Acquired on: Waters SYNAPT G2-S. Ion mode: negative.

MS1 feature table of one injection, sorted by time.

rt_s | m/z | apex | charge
667 | 385.0034 | 8.1e3 | -
667 | 260.9144 | 8.1e3 | -
667 | 374.9799 | 7.7e3 | -
667 | 179.0678 | 6.2e3 | -
667 | 274.8843 | 5.3e3 | -
667 | 273.0197 | 5.2e3 | -
667 | 216.0097 | 4.5e3 | -
669 | 772.5216 | 2.5e4 | 1
669 | 308.1956 | 2.2e4 | -
669 | 220.0194 | 1.1e4 | -
669 | 330.8980 | 6.6e3 | -
669 | 198.0223 | 6.5e3 | -
669 | 318.9850 | 5.2e3 | -
669 | 315.0586 | 5.2e3 | -
669 | 209.0778 | 5.1e3 | -
669 | 270.8900 | 4.8e3 | -
669 | 176.8570 | 4.4e3 | -
671 | 796.9953 | 1.1e4 | -
671 | 330.9740 | 1.0e4 | -
671 | 333.9939 | 9.6e3 | -
671 | 192.9854 | 7.0e3 | -
671 | 390.0650 | 5.9e3 | -
671 | 328.9969 | 5.1e3 | -
671 | 204.9860 | 4.6e3 | -
674 | 746.5071 | 1.1e4 | 1
674 | 272.0201 | 1.0e4 | -
674 | 408.1892 | 9.4e3 | -
674 | 165.9782 | 9.1e3 | -
674 | 253.0160 | 7.6e3 | -
674 | 468.9731 | 7.4e3 | -
674 | 274.9771 | 7.4e3 | -
674 | 250.9781 | 7.2e3 | -
674 | 258.0067 | 6.9e3 | -
674 | 257.0402 | 5.4e3 | -
674 | 228.9427 | 3.9e3 | -
676 | 457.2237 | 1.4e5 | -
676 | 383.1875 | 4.2e4 | -
676 | 141.9234 | 4.0e4 | -
676 | 114.9487 | 1.3e4 | -
676 | 244.9752 | 1.2e4 | -
676 | 285.0079 | 1.1e4 | -
676 | 216.9837 | 9.1e3 | -
676 | 287.0355 | 8.6e3 | -
676 | 324.9779 | 5.8e3 | -
676 | 377.1580 | 5.6e3 | -
676 | 170.9389 | 5.5e3 | -
676 | 269.0087 | 5.3e3 | -
676 | 193.0367 | 5.0e3 | -
676 | 254.9183 | 4.9e3 | -
676 | 262.9091 | 4.6e3 | -
676 | 270.0156 | 4.6e3 | -
676 | 253.0886 | 4.4e3 | -
676 | 342.0025 | 4.4e3 | -
678 | 238.8151 | 1.4e4 | -
678 | 325.0369 | 1.4e4 | -
678 | 292.9844 | 1.1e4 | -
678 | 202.9822 | 8.4e3 | -
678 | 352.0192 | 7.5e3 | -
678 | 221.0022 | 7.5e3 | -
678 | 546.9670 | 4.3e3 | -
678 | 223.8374 | 3.7e3 | -
680 | 390.9987 | 1.4e4 | -
680 | 338.0028 | 7.1e3 | -
680 | 447.0146 | 6.9e3 | -
680 | 198.0185 | 6.8e3 | -
680 | 236.9955 | 5.8e3 | -
680 | 252.9788 | 5.4e3 | -
682 | 366.0407 | 4.7e3 | -
682 | 302.8255 | 4.4e3 | -
682 | 345.0582 | 3.8e3 | -
684 | 582.9887 | 7.0e3 | -
684 | 344.8720 | 5.3e3 | -
684 | 265.8760 | 3.0e3 | -
686 | 324.0253 | 5.8e3 | -
686 | 492.9781 | 5.2e3 | -
688 | 214.0003 | 6.4e3 | -
688 | 385.0075 | 6.3e3 | -
688 | 304.9788 | 5.1e3 | -
688 | 245.0080 | 4.9e3 | -
688 | 404.0639 | 4.6e3 | -
688 | 270.8932 | 4.3e3 | -
690 | 518.9652 | 2.1e4 | -
690 | 270.9948 | 9.7e3 | -
690 | 394.0278 | 6.5e3 | -
690 | 225.0560 | 5.1e3 | -
690 | 276.0522 | 4.0e3 | -
690 | 303.1963 | 3.9e3 | -
690 | 322.7961 | 3.2e3 | -
692 | 229.9467 | 5.8e3 | -
692 | 277.1764 | 5.0e3 | -
692 | 200.9364 | 4.0e3 | -
692 | 394.9853 | 2.8e3 | -
695 | 579.0600 | 1.1e4 | -
695 | 308.0018 | 6.4e3 | -
695 | 286.8594 | 6.1e3 | -
695 | 162.0320 | 5.7e3 | -
695 | 269.0049 | 4.1e3 | -
695 | 388.9876 | 4.0e3 | -
695 | 216.0043 | 3.7e3 | -
695 | 360.1458 | 3.2e3 | -
